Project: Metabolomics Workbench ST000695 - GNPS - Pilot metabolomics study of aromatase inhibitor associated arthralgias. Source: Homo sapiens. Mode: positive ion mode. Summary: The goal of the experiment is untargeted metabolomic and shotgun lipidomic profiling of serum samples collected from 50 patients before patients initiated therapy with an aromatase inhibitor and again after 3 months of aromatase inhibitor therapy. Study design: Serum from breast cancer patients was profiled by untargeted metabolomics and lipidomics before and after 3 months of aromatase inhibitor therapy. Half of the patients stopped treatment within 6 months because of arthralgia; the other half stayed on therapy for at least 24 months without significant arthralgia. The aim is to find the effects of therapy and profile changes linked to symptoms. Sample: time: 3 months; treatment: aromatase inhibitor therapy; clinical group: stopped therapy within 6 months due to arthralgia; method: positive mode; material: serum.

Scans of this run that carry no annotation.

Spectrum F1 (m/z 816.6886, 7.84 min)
No.	MZ	RA
1	184.0726	0.20
2	185.0758	0.07
3	186.0774	0.04
4	758.5644	0.12
5	798.6788	0.01
6	816.6857	1.00

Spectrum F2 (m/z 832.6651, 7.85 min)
No.	MZ	RA
1	184.0722	0.12
2	774.6304	1.00
3	803.1175	0.04
4	832.6554	0.77

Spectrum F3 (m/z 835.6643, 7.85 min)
No.	MZ	RA
1	652.5952	0.12
2	776.5880	0.20
3	835.6600	1.00

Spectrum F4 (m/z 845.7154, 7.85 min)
No.	MZ	RA
1	184.0730	0.18
2	787.6616	1.00
3	845.7134	0.12

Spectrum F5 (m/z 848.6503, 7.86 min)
No.	MZ	RA
1	184.0728	0.14
2	789.6089	0.01
3	789.6716	0.01
4	790.6310	0.14
5	848.6462	1.00

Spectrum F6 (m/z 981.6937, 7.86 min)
No.	MZ	RA
1	184.0724	0.13
2	787.6614	1.00
3	981.6870	0.21

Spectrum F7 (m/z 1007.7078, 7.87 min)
No.	MZ	RA
1	184.0726	0.12
2	813.6766	1.00
3	1007.7026	0.20

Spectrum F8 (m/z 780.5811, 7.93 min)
No.	MZ	RA
1	184.0732	0.03
2	203.1790	0.01
3	269.2259	0.01
4	322.3470	0.01
5	335.3306	0.01
6	361.2733	0.16
7	389.3028	0.01
8	420.3225	0.11
9	484.2790	0.02
10	575.5037	0.01
11	597.4825	0.03
12	639.5656	0.07
13	721.4734	0.03
14	762.5803	0.01
15	780.5742	1.00

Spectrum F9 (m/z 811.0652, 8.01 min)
No.	MZ	RA
1	184.0722	0.18
2	252.2664	0.03
3	262.2495	0.05
4	264.2677	0.35
5	282.2761	0.04
6	600.6000	0.07
7	612.5975	0.12
8	627.5857	0.14
9	630.6117	0.52
10	631.6175	0.04
11	648.6295	0.03
12	750.5694	0.04
13	751.5693	0.14
14	751.5966	0.04
15	786.5906	0.04
16	792.6652	1.00
17	793.6624	0.03
18	808.5835	0.04

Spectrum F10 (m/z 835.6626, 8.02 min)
No.	MZ	RA
1	652.5943	0.12
2	776.5856	0.20
3	835.6591	1.00

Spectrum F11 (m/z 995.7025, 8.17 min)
No.	MZ	RA
1	184.0734	0.12
2	801.6790	1.00
3	995.7086	0.21

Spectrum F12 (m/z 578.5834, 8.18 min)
No.	MZ	RA
1	266.2855	0.33
2	284.2936	0.05
3	312.3260	0.09
4	384.2372	0.03
5	533.3408	0.01
6	560.5688	0.33
7	578.5831	1.00

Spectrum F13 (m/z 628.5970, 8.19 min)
No.	MZ	RA
1	250.2513	0.02
2	262.2516	0.30
3	264.2645	0.10
4	280.2631	0.05
5	282.2831	0.01
6	327.2819	0.03
7	328.2821	0.04
8	340.2981	0.02
9	355.0737	0.01
10	371.1101	0.01
11	593.5204	0.02
12	593.5379	0.06
13	593.5587	0.01
14	610.5703	0.02
15	610.6013	0.11
16	611.4865	0.01
17	628.5962	1.00

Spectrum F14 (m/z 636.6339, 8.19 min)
No.	MZ	RA
1	59.0634	0.14
2	89.0619	0.01
3	264.2671	0.06
4	282.2880	0.01
5	337.2624	0.02
6	337.2809	0.02
7	339.2879	0.05
8	556.4345	0.04
9	578.5777	0.05
10	601.4802	0.01
11	601.5051	0.10
12	601.5247	0.05
13	618.6008	0.09
14	618.6321	0.08
15	619.6030	0.03
16	636.6376	1.00

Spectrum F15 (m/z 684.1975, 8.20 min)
No.	MZ	RA
1	73.0481	0.02
2	147.0640	0.02
3	207.0343	0.02
4	221.0827	0.06
5	225.0454	0.02
6	266.9996	0.04
7	281.0516	0.03
8	295.0986	0.01
9	341.0200	0.17
10	355.0667	0.16
11	359.0245	0.02
12	400.9946	0.02
13	411.3163	0.01
14	429.0390	0.01
15	429.0872	0.29
16	445.1190	0.01
17	489.0392	0.02
18	684.1990	1.00

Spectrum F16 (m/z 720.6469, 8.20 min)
No.	MZ	RA
1	100.1138	0.23
2	184.0725	0.16
3	262.2448	0.05
4	369.3560	0.04
5	579.5395	0.99
6	579.5779	0.05
7	603.5640	0.05
8	603.5900	0.11
9	660.5000	0.05
10	667.4205	0.05
11	720.6440	1.00

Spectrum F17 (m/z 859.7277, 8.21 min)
No.	MZ	RA
1	184.0733	0.15
2	801.6756	1.00
3	859.7303	0.18

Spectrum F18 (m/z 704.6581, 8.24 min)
No.	MZ	RA
1	59.0635	0.11
2	184.0737	0.09
3	185.0760	0.01
4	262.2462	0.01
5	369.3488	0.01
6	627.0038	0.01
7	628.6024	0.05
8	646.6027	0.01
9	669.4662	0.01
10	686.5714	0.01
11	704.6631	1.00

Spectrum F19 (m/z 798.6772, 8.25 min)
No.	MZ	RA
1	184.0724	0.05
2	250.2520	0.03
3	264.2689	0.20
4	600.6036	0.10
5	618.6157	0.44
6	636.6236	0.05
7	780.6643	1.00

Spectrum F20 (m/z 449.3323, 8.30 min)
No.	MZ	RA
1	59.0632	0.92
2	59.0871	0.06
3	60.0661	0.03
4	116.9687	0.15
5	195.0355	0.37
6	196.0404	0.12
7	197.0361	0.15
8	200.1621	0.03
9	206.0451	0.03
10	222.7928	0.05
11	222.8971	0.04
12	227.1779	0.09
13	255.0926	0.12
14	389.2339	0.17
15	391.0779	0.07
16	410.3355	0.31
17	414.2843	0.17
18	414.3376	0.10
19	419.3051	0.21
20	419.3181	0.07
21	419.3400	0.14
22	428.3440	0.41
23	431.0120	0.05
24	432.3286	0.05
25	449.3389	1.00

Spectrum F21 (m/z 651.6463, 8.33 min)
No.	MZ	RA
1	59.0633	0.10
2	195.0345	0.05
3	309.3216	0.02
4	327.3339	0.01
5	339.2903	0.01
6	457.3056	0.02
7	575.5797	0.01
8	593.5842	0.01
9	593.6039	0.02
10	616.5383	0.02
11	616.5845	0.01
12	633.6006	0.01
13	651.6434	1.00

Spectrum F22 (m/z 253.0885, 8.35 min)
No.	MZ	RA
1	59.0634	0.42
2	116.9683	0.63
3	134.9792	0.06
4	195.0360	1.00
5	253.0895	0.12

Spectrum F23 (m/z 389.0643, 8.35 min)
No.	MZ	RA
1	116.9685	0.29
2	134.9788	0.03
3	195.0356	1.00
4	371.0526	0.19
5	389.0632	0.07

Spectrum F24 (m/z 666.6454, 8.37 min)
No.	MZ	RA
1	59.0642	0.08
2	195.0324	0.01
3	262.2565	0.05
4	264.2625	0.04
5	282.2840	0.02
6	298.2642	0.02
7	300.2896	0.03
8	311.2881	0.10
9	311.3111	0.02
10	326.3024	0.02
11	337.2649	0.05
12	337.2800	0.03
13	340.2958	0.04
14	343.3148	0.03
15	363.3007	0.01
16	369.3351	0.02
17	369.3529	0.05
18	590.6055	0.02
19	618.6105	0.02
20	631.5533	0.36
21	648.6306	0.33
22	649.5281	0.02
23	666.6411	1.00

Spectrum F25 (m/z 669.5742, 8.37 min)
No.	MZ	RA
1	59.0630	0.26
2	279.0849	0.04
3	283.2725	0.09
4	311.2837	0.04
5	669.5701	1.00

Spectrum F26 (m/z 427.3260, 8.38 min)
No.	MZ	RA
1	86.1021	0.01
2	104.1089	0.01
3	136.9324	0.01
4	162.9465	0.11
5	180.9541	0.01
6	195.0391	0.01
7	203.1284	0.02
8	232.9775	0.01
9	232.9938	0.05
10	240.0278	0.01
11	240.0426	0.02
12	262.9812	0.01
13	264.2701	0.10
14	295.1982	0.02
15	410.2855	0.07
16	418.3189	0.26
17	427.3281	1.00

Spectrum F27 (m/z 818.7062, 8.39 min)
No.	MZ	RA
1	184.0729	0.16
2	185.0764	0.06
3	186.0779	0.04
4	760.5751	0.13
5	800.6909	0.01
6	815.6924	0.01
7	818.7042	1.00

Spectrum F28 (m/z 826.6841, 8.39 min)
No.	MZ	RA
1	184.0724	0.37
2	654.6158	0.14
3	768.5897	0.04
4	778.6052	0.29
5	815.6939	1.00
6	816.7023	0.09

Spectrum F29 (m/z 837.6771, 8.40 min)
No.	MZ	RA
1	654.6113	0.11
2	778.6031	0.22
3	837.6760	1.00

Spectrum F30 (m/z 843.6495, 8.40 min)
No.	MZ	RA
1	184.0717	1.00
2	185.0759	0.16
3	195.0332	0.04
4	633.3815	0.10
5	645.6320	0.10
6	645.6682	0.04
7	663.6401	0.11
8	663.6558	0.10
9	784.5690	0.06
10	784.5969	0.06
11	785.5912	0.98
12	785.6565	0.15
13	785.6917	0.05
14	825.6875	0.44
15	825.7363	0.07
16	837.6669	0.06
17	839.5875	0.05
